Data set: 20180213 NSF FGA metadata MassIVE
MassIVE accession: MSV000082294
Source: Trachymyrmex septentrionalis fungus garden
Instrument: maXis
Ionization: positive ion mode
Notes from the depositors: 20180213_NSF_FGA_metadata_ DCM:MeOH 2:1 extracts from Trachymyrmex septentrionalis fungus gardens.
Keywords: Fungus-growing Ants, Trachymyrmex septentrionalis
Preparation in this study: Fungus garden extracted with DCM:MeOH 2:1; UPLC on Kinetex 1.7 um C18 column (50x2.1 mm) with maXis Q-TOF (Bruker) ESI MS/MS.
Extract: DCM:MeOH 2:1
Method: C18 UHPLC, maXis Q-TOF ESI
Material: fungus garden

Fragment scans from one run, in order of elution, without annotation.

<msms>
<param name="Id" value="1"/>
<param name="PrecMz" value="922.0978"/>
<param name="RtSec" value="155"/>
<masses>226.0130 301.0736 302.0752 303.0720 304.0736 345.0487 352.0569 394.9953 492.8733 551.5938 557.9330 568.4117 570.4472 601.9393 622.0377 647.2140 697.0653 713.9012</masses>
<heights>8.40 100.00 35.30 6.37 7.26 6.55 5.93 6.81 5.31 6.63 7.61 4.87 7.52 5.04 6.02 6.11 7.17 6.55</heights>
</msms>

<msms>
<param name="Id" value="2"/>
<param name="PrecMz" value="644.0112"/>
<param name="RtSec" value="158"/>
<masses>107.9763 151.1109 267.9307 331.9553 412.9768 440.9803 538.0076 555.9607 561.1897 581.9982 602.0275 603.0170 604.0316 619.8043 637.9885 639.9730 641.0089 644.0103</masses>
<heights>14.23 14.76 9.97 8.91 11.30 14.10 17.55 10.91 8.64 15.03 100.00 8.25 14.89 8.51 8.64 12.77 9.97 50.39</heights>
</msms>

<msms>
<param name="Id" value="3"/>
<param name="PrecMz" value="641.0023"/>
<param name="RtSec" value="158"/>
<masses>224.9812 320.9928 330.8029 338.9991 370.9643 450.0318 455.9849 469.0315 501.9992 540.0165 582.0147 584.0215 602.0224 603.0168 604.2784 625.0238 637.9661 641.0045</masses>
<heights>5.81 6.70 6.35 9.20 6.61 5.54 7.15 8.67 7.15 9.47 7.15 5.54 100.00 20.83 10.10 9.30 6.70 6.79</heights>
</msms>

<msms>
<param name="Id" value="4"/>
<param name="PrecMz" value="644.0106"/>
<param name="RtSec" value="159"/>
<masses>158.9608 230.8880 268.9866 298.8736 393.9662 433.7983 435.9806 499.9162 512.8467 540.0226 562.0289 582.0287 601.8828 602.0279 603.0303 619.9637 623.9421 644.0115</masses>
<heights>10.56 10.42 11.50 10.03 25.93 10.96 11.77 15.50 10.16 15.50 10.56 15.25 12.96 100.00 25.81 13.37 10.30 53.76</heights>
</msms>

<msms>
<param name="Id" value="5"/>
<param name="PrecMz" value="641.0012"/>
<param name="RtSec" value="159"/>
<masses>290.0078 364.2889 370.2049 429.9240 436.9860 477.9893 540.0053 542.0021 557.8029 559.7640 562.0121 582.0137 602.0248 603.0276 620.9509 637.9874 638.9904 641.0079</masses>
<heights>4.20 5.85 5.23 4.47 5.57 4.20 4.82 6.74 4.82 5.85 11.90 8.12 100.00 16.44 4.54 3.78 5.02 16.09</heights>
</msms>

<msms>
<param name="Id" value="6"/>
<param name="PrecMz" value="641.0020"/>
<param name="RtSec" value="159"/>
<masses>261.0430 317.9854 327.9970 354.0310 448.3318 455.9795 489.7725 540.0053 562.0075 563.0009 573.8062 582.0127 601.9415 602.0219 603.0253 622.0678 637.9514 641.0004</masses>
<heights>4.06 7.17 6.93 6.61 5.49 7.17 5.41 11.87 7.88 6.61 4.38 8.92 4.54 100.00 21.09 5.97 5.18 24.05</heights>
</msms>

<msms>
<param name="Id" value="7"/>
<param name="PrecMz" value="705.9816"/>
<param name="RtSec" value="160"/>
<masses>249.9673 339.8683 351.0323 452.9109 479.9516 519.9966 532.8651 538.0057 576.2034 582.0221 602.0255 622.0309 638.8739 644.0177 645.0052 685.9684 688.0062 705.9836</masses>
<heights>11.32 11.32 17.07 15.04 14.36 13.01 16.89 14.53 11.32 13.34 44.09 15.37 13.01 100.00 15.20 23.32 12.84 76.03</heights>
</msms>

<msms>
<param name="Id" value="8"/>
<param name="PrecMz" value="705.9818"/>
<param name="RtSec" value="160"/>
<masses>308.9413 335.9969 342.0197 369.0676 373.9499 393.9486 579.8854 581.9960 582.0383 599.3552 608.9097 619.8669 621.8847 644.0228 645.0132 685.9750 687.9959 705.9823</masses>
<heights>10.96 12.70 10.77 20.00 11.92 12.50 11.73 10.96 17.69 18.65 15.38 11.73 12.89 100.00 23.27 12.50 17.88 92.48</heights>
</msms>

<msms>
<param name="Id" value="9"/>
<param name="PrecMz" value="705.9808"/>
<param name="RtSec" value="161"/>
<masses>123.0053 186.0204 244.1322 368.8473 381.2385 474.8522 581.9869 583.3884 602.0270 622.0497 644.0156 645.0112 646.0069 657.9892 666.9492 685.9821 686.9943 705.9810</masses>
<heights>14.05 13.49 19.47 12.17 11.61 13.29 13.67 13.29 61.82 13.29 100.00 27.15 19.10 16.86 11.61 12.55 15.17 92.33</heights>
</msms>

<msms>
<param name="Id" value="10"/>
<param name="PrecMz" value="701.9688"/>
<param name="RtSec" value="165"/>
<masses>171.9489 334.9388 351.9597 374.8874 384.9284 440.2402 451.9522 476.1939 496.9885 521.9418 532.1956 540.8667 561.9994 602.0347 622.0296 644.0145 685.9536 693.0069</masses>
<heights>10.11 14.12 11.26 8.01 9.74 18.70 8.20 20.23 11.45 9.92 14.32 15.84 8.78 21.95 7.64 100.00 12.40 9.74</heights>
</msms>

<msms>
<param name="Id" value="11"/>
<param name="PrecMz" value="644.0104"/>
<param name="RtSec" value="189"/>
<masses>168.9696 232.9621 270.9745 288.9393 300.1489 393.9586 395.9808 518.0030 540.0071 542.0016 562.0208 582.0232 583.2567 602.0219 637.9684 639.9802 641.0027 644.0020</masses>
<heights>8.87 9.57 8.37 11.57 10.37 8.67 10.97 18.54 11.77 19.24 12.16 19.24 10.57 100.00 19.74 13.85 11.66 75.98</heights>
</msms>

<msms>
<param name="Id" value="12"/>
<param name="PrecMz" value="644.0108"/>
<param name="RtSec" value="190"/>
<masses>204.9779 268.9812 270.9830 289.9793 352.9406 395.9667 466.9335 518.0001 541.9966 582.0145 602.0201 603.0198 618.9632 619.9692 637.9892 638.9764 640.9967 644.0073</masses>
<heights>6.93 5.98 7.10 7.10 9.00 8.23 7.10 10.13 6.41 7.18 100.00 13.77 5.98 5.98 6.23 6.32 10.04 79.74</heights>
</msms>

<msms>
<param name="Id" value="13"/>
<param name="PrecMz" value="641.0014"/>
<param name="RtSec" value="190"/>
<masses>120.9738 147.9923 160.9618 227.1210 264.0925 272.9320 455.9875 496.3914 522.9885 582.0284 601.9683 602.0237 603.0320 619.9630 622.0687 631.5187 637.9791 641.0063</masses>
<heights>6.64 6.41 7.10 5.94 6.72 6.26 5.71 7.03 7.49 14.83 8.80 100.00 12.35 8.34 7.95 6.33 6.72 20.85</heights>
</msms>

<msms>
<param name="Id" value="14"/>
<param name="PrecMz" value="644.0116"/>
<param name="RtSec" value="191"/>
<masses>126.0043 184.9650 191.9553 280.9846 289.9893 332.9623 373.9682 515.9471 521.9872 539.9984 541.9899 562.0085 580.1683 602.0193 603.0278 617.9835 639.9750 644.0038</masses>
<heights>7.53 7.64 9.16 11.23 7.42 8.18 8.40 9.27 17.99 13.09 9.27 13.53 8.07 87.35 16.69 11.45 10.14 100.00</heights>
</msms>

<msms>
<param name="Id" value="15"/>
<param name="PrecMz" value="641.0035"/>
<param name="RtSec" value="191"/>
<masses>312.2539 314.9857 354.9577 393.9347 394.9593 435.9359 436.9755 460.9289 482.9003 539.9985 542.0054 582.0150 582.0561 599.0839 602.0226 603.0192 619.9501 640.9971</masses>
<heights>4.41 4.65 4.11 4.65 3.87 6.05 5.32 4.65 3.93 5.80 4.60 5.32 4.35 3.99 100.00 19.65 6.89 13.48</heights>
</msms>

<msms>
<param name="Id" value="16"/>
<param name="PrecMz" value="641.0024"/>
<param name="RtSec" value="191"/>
<masses>269.9468 301.2048 331.9674 352.0275 401.4278 420.4814 470.2741 476.9794 481.0048 540.0012 576.0535 582.0185 602.0257 602.2086 603.0357 619.9439 619.9747 641.0051</masses>
<heights>7.60 5.97 10.22 5.97 6.71 6.34 5.44 5.22 5.82 8.65 5.29 6.86 100.00 4.92 11.56 6.41 6.86 33.47</heights>
</msms>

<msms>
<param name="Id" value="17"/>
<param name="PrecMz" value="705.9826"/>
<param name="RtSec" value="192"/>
<masses>380.1097 394.0393 446.7313 457.9703 462.8644 480.6861 504.7603 517.9918 521.8140 563.9918 573.7749 602.0186 603.0268 644.0101 645.0148 679.8658 680.0098 705.9826</masses>
<heights>8.69 14.03 10.97 6.71 9.45 6.56 10.06 10.06 10.36 14.33 8.54 36.89 7.32 100.00 17.38 9.30 12.35 42.99</heights>
</msms>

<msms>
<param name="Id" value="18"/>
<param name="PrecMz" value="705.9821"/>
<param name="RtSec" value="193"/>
<masses>233.0735 322.8918 332.9430 393.9606 471.9294 498.5860 501.8215 527.1323 551.8879 561.9807 582.0065 602.0313 622.0087 643.3337 644.0145 644.9957 684.9548 705.9771</masses>
<heights>12.81 14.60 13.20 12.20 13.79 24.60 16.60 14.60 12.60 14.40 15.80 77.20 17.80 11.40 100.00 25.61 20.80 87.79</heights>
</msms>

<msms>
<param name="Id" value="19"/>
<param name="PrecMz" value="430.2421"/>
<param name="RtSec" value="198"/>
<masses>108.1073 115.0366 123.1138 129.1029 159.0620 176.0894 202.9628 214.0714 216.0715 216.1210 217.1262 218.1474 223.1082 242.1364 256.9890 305.1403 380.2876 430.2385</masses>
<heights>5.08 14.66 11.72 3.51 40.36 4.66 3.45 3.77 6.96 100.00 14.34 4.24 3.72 11.78 3.88 3.82 4.71 5.39</heights>
</msms>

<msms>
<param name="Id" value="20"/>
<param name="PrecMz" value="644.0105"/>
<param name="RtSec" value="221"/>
<masses>188.0093 191.9600 213.0780 228.9642 270.0034 372.9420 462.7765 476.0110 477.9803 517.9982 538.0063 562.0252 582.0150 602.0169 603.0168 604.0266 637.9983 644.0107</masses>
<heights>7.03 7.11 7.99 6.49 8.25 7.64 7.64 8.25 7.81 9.05 16.59 7.55 10.36 100.00 14.05 7.73 11.15 53.12</heights>
</msms>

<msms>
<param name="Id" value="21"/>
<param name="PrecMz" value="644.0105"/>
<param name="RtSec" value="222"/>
<masses>270.9733 278.9944 310.9992 395.0159 421.9740 528.0131 530.9162 538.0469 540.0043 582.0560 602.0229 603.0275 604.0283 625.2569 639.9684 641.0001 642.0386 644.0098</masses>
<heights>11.99 10.57 9.15 12.30 8.64 10.27 8.64 10.27 15.86 10.97 100.00 13.51 13.62 10.27 10.27 22.16 10.47 61.67</heights>
</msms>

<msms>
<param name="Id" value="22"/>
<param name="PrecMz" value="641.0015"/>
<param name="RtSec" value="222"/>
<masses>225.1180 402.1566 406.8924 415.8961 448.9672 502.0110 502.8823 518.9855 538.0077 539.9940 540.0442 582.0411 601.9586 602.0258 603.0262 604.0253 637.9711 640.9980</masses>
<heights>6.35 5.53 4.87 5.20 5.69 6.27 5.94 5.53 5.53 12.21 6.52 5.11 9.74 100.00 17.16 5.78 5.44 33.18</heights>
</msms>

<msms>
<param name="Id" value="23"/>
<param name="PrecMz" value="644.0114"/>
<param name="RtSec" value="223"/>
<masses>280.9734 291.1186 343.1469 359.1773 373.9809 394.0153 414.9067 477.9987 505.0501 582.0240 583.1088 602.0193 603.0307 604.0262 619.9676 622.0103 623.2253 639.9614</masses>
<heights>8.81 8.71 7.14 7.98 10.71 8.81 10.60 7.76 10.07 13.75 7.66 100.00 15.84 10.07 10.81 11.23 11.76 13.22</heights>
</msms>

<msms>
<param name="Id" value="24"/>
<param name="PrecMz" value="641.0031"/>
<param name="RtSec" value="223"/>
<masses>229.9220 318.9800 344.9901 352.8622 352.9830 355.0218 371.2486 373.9546 518.0030 538.0162 540.0035 581.9216 583.0370 602.0197 603.0113 603.0334 623.5166 631.5236</masses>
<heights>4.64 5.18 4.45 4.64 8.62 5.31 4.64 5.51 4.78 5.11 7.56 5.57 4.84 100.00 5.97 7.30 7.50 4.51</heights>
</msms>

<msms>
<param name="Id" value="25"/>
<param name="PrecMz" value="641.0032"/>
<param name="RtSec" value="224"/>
<masses>190.9434 228.9918 348.9948 370.9455 378.7533 476.9746 539.9673 539.9984 558.0238 562.0060 582.0144 602.0220 603.0248 603.0692 604.0245 609.4874 630.9896 640.9999</masses>
<heights>5.23 6.00 4.46 6.38 6.62 5.92 6.85 14.61 9.16 4.92 7.07 100.00 10.85 6.15 12.70 5.31 5.92 38.38</heights>
</msms>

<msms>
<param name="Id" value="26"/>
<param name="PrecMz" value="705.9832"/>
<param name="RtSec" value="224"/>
<masses>291.0848 337.0969 362.8708 393.9644 407.2699 418.8863 475.8438 529.8959 538.0271 602.0272 623.9862 643.9607 644.0159 645.0248 657.9646 665.8690 686.0004 705.9822</masses>
<heights>10.14 9.83 12.32 10.14 10.77 9.36 16.54 9.05 12.48 16.38 11.86 8.89 100.00 9.52 14.04 9.05 8.89 47.12</heights>
</msms>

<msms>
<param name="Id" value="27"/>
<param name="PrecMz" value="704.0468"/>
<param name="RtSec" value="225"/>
<masses>286.8942 403.0290 455.1360 460.8132 482.8649 519.0067 565.0184 586.2061 593.9821 601.9823 602.0201 603.0477 605.2444 618.9333 644.0117 645.0134 645.9603 651.3202</masses>
<heights>10.87 8.87 8.29 8.01 8.73 8.44 7.87 12.16 8.29 12.30 18.60 8.01 8.58 9.44 100.00 22.89 11.30 9.16</heights>
</msms>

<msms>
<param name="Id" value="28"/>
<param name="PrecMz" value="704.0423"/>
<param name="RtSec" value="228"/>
<masses>136.0725 143.0662 194.8696 250.9740 301.0764 374.0186 520.7454 540.5726 565.0544 580.9106 582.0215 582.8895 602.0283 603.0181 644.0101 645.0155 646.0211 701.4365</masses>
<heights>9.90 12.29 11.09 12.96 15.36 14.50 15.36 14.50 18.95 9.56 8.36 9.05 20.14 9.56 100.00 15.36 16.89 9.73</heights>
</msms>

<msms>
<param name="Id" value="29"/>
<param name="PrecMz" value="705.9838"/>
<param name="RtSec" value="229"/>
<masses>309.1794 320.0813 327.1909 344.0023 371.0562 389.9106 403.0563 406.9723 430.9783 480.7953 574.0347 602.0382 603.0312 604.0219 622.0230 644.0087 658.0156 705.9776</masses>
<heights>9.29 17.08 17.58 14.26 12.77 29.03 10.94 19.57 11.61 16.42 10.45 34.33 18.08 10.11 11.11 100.00 9.62 20.57</heights>
</msms>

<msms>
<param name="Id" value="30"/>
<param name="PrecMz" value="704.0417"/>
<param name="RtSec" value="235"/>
<masses>212.8914 226.9230 344.8676 354.9223 358.0570 404.9589 414.8720 429.7676 450.0649 511.8181 600.6542 602.0016 602.0350 603.0147 622.0217 644.0092 645.0018 685.9766</masses>
<heights>8.27 6.20 11.19 6.32 10.71 7.06 10.10 8.03 7.18 6.57 10.83 10.95 18.98 14.84 9.61 100.00 10.10 16.42</heights>
</msms>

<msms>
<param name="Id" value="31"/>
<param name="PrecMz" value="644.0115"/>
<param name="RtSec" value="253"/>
<masses>292.8658 350.9355 360.1866 469.0902 480.9778 507.8502 517.9993 526.1404 533.2762 538.0137 539.9962 582.0233 601.9118 602.0288 603.0219 637.9665 639.9664 644.0121</masses>
<heights>13.07 13.88 16.50 25.56 13.07 13.28 14.49 19.52 12.88 15.09 21.94 30.37 16.50 100.00 19.12 22.53 19.52 94.97</heights>
</msms>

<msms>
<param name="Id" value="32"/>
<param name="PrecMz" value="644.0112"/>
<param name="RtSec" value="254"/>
<masses>191.9421 191.9634 255.1163 279.9918 300.9650 373.9641 455.9929 458.0568 488.9114 519.9854 531.0173 562.0129 582.0072 597.9540 601.9656 602.0255 602.9954 644.0071</masses>
<heights>8.29 7.38 8.17 12.37 8.51 8.06 13.28 9.42 13.39 10.89 9.76 12.03 14.87 9.99 7.95 100.00 9.88 46.19</heights>
</msms>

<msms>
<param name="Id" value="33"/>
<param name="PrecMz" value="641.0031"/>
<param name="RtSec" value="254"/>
<masses>186.9209 213.1211 280.9791 292.9521 331.0019 377.2534 415.9633 436.9271 466.7781 467.7939 517.8760 540.0258 562.0153 582.0166 601.9175 602.0238 603.0230 622.0312</masses>
<heights>6.26 7.11 7.11 6.73 12.23 10.24 8.62 5.88 5.78 9.10 5.12 5.88 4.93 8.91 5.50 100.00 6.54 16.39</heights>
</msms>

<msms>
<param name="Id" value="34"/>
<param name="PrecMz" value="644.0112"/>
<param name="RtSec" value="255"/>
<masses>185.0081 294.9937 301.0060 393.9638 413.9722 415.2031 467.0179 518.0237 549.2043 562.0040 599.9594 602.0249 603.0265 619.9632 623.1752 639.9797 640.9825 644.0162</masses>
<heights>7.26 8.83 6.57 11.77 8.83 6.67 7.26 9.41 6.76 8.43 19.21 100.00 18.04 7.45 6.27 15.69 13.23 39.79</heights>
</msms>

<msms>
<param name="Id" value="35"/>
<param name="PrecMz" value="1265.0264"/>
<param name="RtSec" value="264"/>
<masses>311.9804 619.6664 622.0034 625.9317 644.0129 644.9999 646.0238 660.7701 738.0015 823.0216 839.0519 894.5881 928.9383 930.6221 947.2923 1029.2032 1176.8701 1189.0885</masses>
<heights>8.48 7.20 8.94 10.11 100.00 20.68 7.67 6.97 5.34 5.11 5.34 4.76 7.67 5.69 5.58 9.41 11.27 8.01</heights>
</msms>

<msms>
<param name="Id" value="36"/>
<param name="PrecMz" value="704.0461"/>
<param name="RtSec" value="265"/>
<masses>234.0227 310.1142 310.9923 328.1071 338.0993 354.8774 382.9907 412.9810 439.0609 449.1783 481.1424 582.0020 602.0125 602.0562 621.9692 644.0163 645.0232 679.9910</masses>
<heights>7.34 7.73 9.96 9.83 7.60 7.34 12.32 10.61 8.12 8.12 7.34 11.93 14.16 8.78 9.31 100.00 13.50 10.88</heights>
</msms>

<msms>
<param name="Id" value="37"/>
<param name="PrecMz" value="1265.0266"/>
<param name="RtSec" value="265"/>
<masses>221.1527 384.8221 393.7865 430.8750 576.8183 588.6293 622.0257 628.0116 644.0103 645.0115 664.7969 797.8353 988.4659 1011.9941 1064.9973 1105.2610 1131.6407 1174.3892</masses>
<heights>10.78 11.82 6.34 10.27 7.02 15.93 7.36 8.22 100.00 18.49 8.22 4.45 8.91 6.34 9.59 7.53 6.68 12.50</heights>
</msms>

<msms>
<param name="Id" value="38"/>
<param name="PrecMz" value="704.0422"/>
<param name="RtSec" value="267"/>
<masses>102.0639 312.8149 365.1275 497.0713 503.1655 518.0266 602.0076 603.0860 617.9902 622.0275 623.0331 644.0060 644.9960 645.0354 657.9382 681.9518 685.9752 695.9445</masses>
<heights>18.70 20.86 8.66 8.86 17.71 9.84 10.04 17.52 12.01 17.91 13.98 100.00 22.63 23.23 17.91 9.84 10.24 18.51</heights>
</msms>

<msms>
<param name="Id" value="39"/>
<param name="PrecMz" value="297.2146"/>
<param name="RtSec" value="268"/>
<masses>123.0805 132.0581 135.1082 150.1270 162.1003 176.1186 178.1202 186.0948 194.8671 195.1181 195.1477 196.1545 202.9980 213.1629 230.9122 233.9426 268.9546 279.1947</masses>
<heights>11.32 6.85 5.55 19.26 5.77 5.77 36.99 7.40 8.27 9.36 100.00 42.33 4.57 8.59 5.98 7.07 6.96 16.98</heights>
</msms>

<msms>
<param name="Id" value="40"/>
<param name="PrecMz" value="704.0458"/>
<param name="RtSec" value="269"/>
<masses>177.1135 214.0510 297.0875 314.8754 374.8305 378.3565 397.1575 429.9782 528.9711 540.0848 543.8085 555.2448 567.2856 575.1555 602.0173 644.0090 645.0253 678.9890</masses>
<heights>11.77 15.44 10.48 9.19 14.16 11.77 10.85 9.56 13.23 13.78 16.17 10.85 12.50 10.66 12.13 100.00 24.82 11.95</heights>
</msms>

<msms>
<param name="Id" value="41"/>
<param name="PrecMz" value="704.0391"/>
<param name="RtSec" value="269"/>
<masses>216.9133 259.0247 280.9742 357.9549 373.0445 397.0111 492.9601 517.9359 547.7297 564.7890 597.9454 602.0369 644.0117 644.2810 645.0209 646.6769 655.9991 697.9932</masses>
<heights>9.36 12.54 13.81 10.79 11.11 7.78 8.09 11.27 9.68 9.36 9.68 25.56 100.00 11.27 42.38 8.09 14.12 9.05</heights>
</msms>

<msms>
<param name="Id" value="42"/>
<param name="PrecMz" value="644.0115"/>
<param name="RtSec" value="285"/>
<masses>117.0894 133.0851 204.9812 258.7634 313.1204 410.1377 412.9860 456.0035 539.9888 558.0584 562.0104 582.0164 601.9482 602.0187 603.0275 636.8525 641.4949 644.0085</masses>
<heights>20.81 17.86 23.57 12.52 18.04 16.39 13.26 13.26 15.28 16.58 22.09 24.87 15.65 65.58 13.81 13.62 15.10 100.00</heights>
</msms>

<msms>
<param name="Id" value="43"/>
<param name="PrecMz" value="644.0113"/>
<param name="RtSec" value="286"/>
<masses>111.0784 208.7836 243.0465 247.0302 311.0649 345.0244 390.1015 426.9814 430.8454 433.9926 439.2384 455.9852 524.1169 565.0871 602.0129 619.9601 639.9674 641.0132</masses>
<heights>20.36 24.56 23.35 38.03 45.82 19.16 20.66 24.85 24.56 29.64 23.66 49.12 34.73 26.34 100.00 40.41 46.39 20.95</heights>
</msms>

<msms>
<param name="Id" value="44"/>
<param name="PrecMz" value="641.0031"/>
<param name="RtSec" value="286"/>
<masses>380.4490 391.0325 436.9768 462.7833 477.1316 498.2836 521.9623 540.0059 544.9315 558.0096 582.0202 598.0385 599.5128 601.5171 601.9666 602.0261 603.0282 640.9990</masses>
<heights>22.58 14.59 15.76 13.42 13.42 13.65 20.70 23.06 17.41 16.47 22.83 18.82 27.05 15.76 15.76 100.00 16.71 47.75</heights>
</msms>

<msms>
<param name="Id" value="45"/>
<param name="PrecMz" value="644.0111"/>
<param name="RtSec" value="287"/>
<masses>249.1514 260.7943 351.9615 373.9688 375.0050 447.9480 455.9483 455.9909 481.8180 493.3508 561.9980 562.9949 573.9400 602.0232 603.0302 619.9532 639.9845 644.0119</masses>
<heights>13.40 11.44 17.81 12.09 12.09 20.75 12.74 14.87 11.60 13.89 20.59 11.60 14.38 100.00 19.29 16.66 13.56 73.54</heights>
</msms>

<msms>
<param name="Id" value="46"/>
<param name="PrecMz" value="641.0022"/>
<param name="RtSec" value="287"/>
<masses>195.1063 300.9811 317.0045 324.8596 330.9818 331.9589 394.9915 518.0207 518.9229 518.9783 520.0103 539.9941 562.0311 597.9508 602.0372 603.0412 622.0526 641.0078</masses>
<heights>10.34 10.34 10.34 7.28 10.97 8.12 8.01 10.66 7.49 7.17 8.86 7.28 7.39 7.17 100.00 30.27 7.17 31.23</heights>
</msms>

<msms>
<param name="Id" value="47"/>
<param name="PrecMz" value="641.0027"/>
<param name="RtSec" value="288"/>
<masses>163.1066 167.0203 226.9227 308.9447 333.9685 364.1732 368.9057 393.9771 476.9981 489.8070 499.9987 511.9923 517.9979 524.2922 540.0060 602.0263 603.0310 622.0488</masses>
<heights>10.39 8.64 9.23 9.34 9.23 10.28 7.59 9.70 8.88 9.00 13.44 8.29 18.10 8.29 9.93 100.00 19.97 13.55</heights>
</msms>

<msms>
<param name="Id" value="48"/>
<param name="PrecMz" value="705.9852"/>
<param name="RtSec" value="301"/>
<masses>164.9998 196.9704 202.9789 209.0220 353.2495 418.0857 422.9587 429.0504 525.0442 599.0007 599.8704 602.0318 608.0071 611.7897 622.0335 622.9875 639.9731 644.0035</masses>
<heights>7.31 8.57 10.25 7.59 9.55 7.87 8.29 8.71 7.73 8.71 7.59 8.85 10.39 7.59 8.01 8.01 8.15 100.00</heights>
</msms>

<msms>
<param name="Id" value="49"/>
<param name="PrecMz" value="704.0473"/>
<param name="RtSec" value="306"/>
<masses>173.9741 188.1468 191.0214 191.0857 262.9312 305.1182 367.7793 395.1444 395.2060 418.9937 459.1252 464.9980 533.7370 602.0333 622.0580 642.9519 644.0107 645.0071</masses>
<heights>10.24 10.38 10.96 14.18 14.77 11.99 10.53 9.36 10.82 14.18 9.94 13.75 10.82 17.98 9.94 9.94 100.00 10.38</heights>
</msms>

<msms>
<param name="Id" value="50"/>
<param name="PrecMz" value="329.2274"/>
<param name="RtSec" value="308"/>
<masses>153.0055 156.0734 170.0443 178.0797 201.1269 207.8740 261.0579 271.9052 329.2279</masses>
<heights>11.99 4.21 13.78 7.29 8.75 8.43 7.29 13.61 100.00</heights>
</msms>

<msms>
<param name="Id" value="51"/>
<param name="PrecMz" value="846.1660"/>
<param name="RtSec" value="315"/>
<masses>195.0253 225.1466 226.1641 235.0112 307.0969 491.9847 530.8960 551.3789 580.9800 644.0097 645.0115 646.0096 648.4315 648.4977 704.9070 714.0318 735.0277 740.2141</masses>
<heights>5.70 17.53 5.65 3.27 6.06 4.10 3.33 5.35 3.51 100.00 17.29 8.86 3.33 3.92 3.68 3.51 4.87 3.39</heights>
</msms>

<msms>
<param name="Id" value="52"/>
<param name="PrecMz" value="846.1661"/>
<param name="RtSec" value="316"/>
<masses>154.9290 225.1402 227.8465 261.1096 355.1261 424.7887 578.5116 605.0535 642.2354 644.0139 644.6855 645.0090 645.0804 646.0138 677.9691 690.0839 804.3021 826.4332</masses>
<heights>3.98 24.29 3.50 4.10 4.82 5.91 4.52 3.68 4.22 100.00 2.95 9.64 4.58 12.12 5.61 3.20 5.30 3.26</heights>
</msms>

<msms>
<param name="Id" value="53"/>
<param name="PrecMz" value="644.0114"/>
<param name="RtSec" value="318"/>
<masses>147.9575 171.0285 200.0096 206.9683 280.9724 297.9933 314.9619 337.0976 391.9818 410.8498 480.9955 501.9805 538.0005 562.0052 602.0255 602.2256 603.0392 644.0095</masses>
<heights>11.26 10.81 10.35 11.11 13.55 12.94 10.50 14.16 10.96 10.81 14.16 11.11 11.26 24.50 100.00 10.35 11.72 61.96</heights>
</msms>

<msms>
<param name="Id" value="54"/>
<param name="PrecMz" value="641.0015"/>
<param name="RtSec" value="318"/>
<masses>157.9684 189.0505 285.0902 310.0126 317.1252 389.1222 389.2074 393.9659 459.1334 496.9848 553.0815 575.0300 582.0182 602.0196 602.9892 603.0241 605.0181 641.0043</masses>
<heights>9.06 14.15 11.82 8.84 8.84 8.29 7.62 9.50 9.06 8.62 11.05 10.83 14.59 100.00 9.50 11.38 8.51 19.23</heights>
</msms>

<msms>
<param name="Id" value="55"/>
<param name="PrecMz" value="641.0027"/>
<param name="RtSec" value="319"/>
<masses>175.9463 181.0488 234.0398 297.1274 333.1959 408.9504 409.1731 477.9880 509.4850 562.0365 563.0248 600.1007 602.0184 603.0225 622.0597 632.9771 637.9593 641.0043</masses>
<heights>12.08 10.72 13.89 11.03 8.91 12.99 11.78 17.37 12.08 14.05 9.82 9.97 100.00 31.88 9.67 10.27 14.05 31.42</heights>
</msms>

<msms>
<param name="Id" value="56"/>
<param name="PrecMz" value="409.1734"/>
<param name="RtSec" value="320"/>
<masses>129.0680 185.0487 215.0442 239.9752 243.1351 289.0991 301.1353 327.0775 341.2391 356.0612 409.1746</masses>
<heights>9.24 7.70 7.45 13.22 4.88 6.68 11.81 10.14 15.53 9.11 100.00</heights>
</msms>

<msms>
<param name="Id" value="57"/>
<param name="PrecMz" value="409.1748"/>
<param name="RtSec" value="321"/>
<masses>134.0570 134.9490 138.0022 170.9959 188.1199 225.0062 249.0110 250.0823 270.8656 321.2228 350.1498 353.0399 388.9962 409.1732</masses>
<heights>15.82 12.83 12.13 17.40 5.10 11.77 10.89 11.43 10.72 14.23 13.35 12.30 13.00 100.00</heights>
</msms>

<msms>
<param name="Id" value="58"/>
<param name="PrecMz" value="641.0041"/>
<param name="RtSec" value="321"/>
<masses>401.2519 440.1640 446.1558 452.0246 454.1321 525.0112 538.0015 540.0032 540.1959 544.6777 562.0087 581.9967 583.0186 602.0247 602.0993 603.0295 619.9483 641.0056</masses>
<heights>19.23 9.41 10.22 16.36 9.81 10.02 25.15 11.45 17.38 10.84 15.14 16.15 13.70 100.00 12.27 28.42 11.86 17.59</heights>
</msms>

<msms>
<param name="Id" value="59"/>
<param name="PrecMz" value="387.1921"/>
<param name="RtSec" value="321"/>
<masses>114.0588 151.0146 160.0758 165.0925 175.0137 175.0425 176.0185 180.9812 183.0327 199.1230 212.9180 231.0771 275.0426 275.0722 290.2483 331.1289 332.1378 333.1280</masses>
<heights>7.15 5.99 6.09 16.43 100.00 6.76 20.29 7.24 6.48 4.44 6.76 5.31 5.60 16.04 5.41 25.81 10.14 6.38</heights>
</msms>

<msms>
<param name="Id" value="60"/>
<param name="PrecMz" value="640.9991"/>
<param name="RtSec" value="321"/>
<masses>207.0576 211.0330 280.9660 290.9731 293.1178 467.0002 518.0166 548.0191 554.2377 563.7902 580.0487 582.0283 583.0762 602.0320 603.0212 622.0210 631.0493 638.3842</masses>
<heights>13.85 14.01 17.68 13.22 11.30 10.19 12.26 10.19 10.83 10.51 10.51 14.81 13.70 100.00 20.23 10.35 13.54 9.39</heights>
</msms>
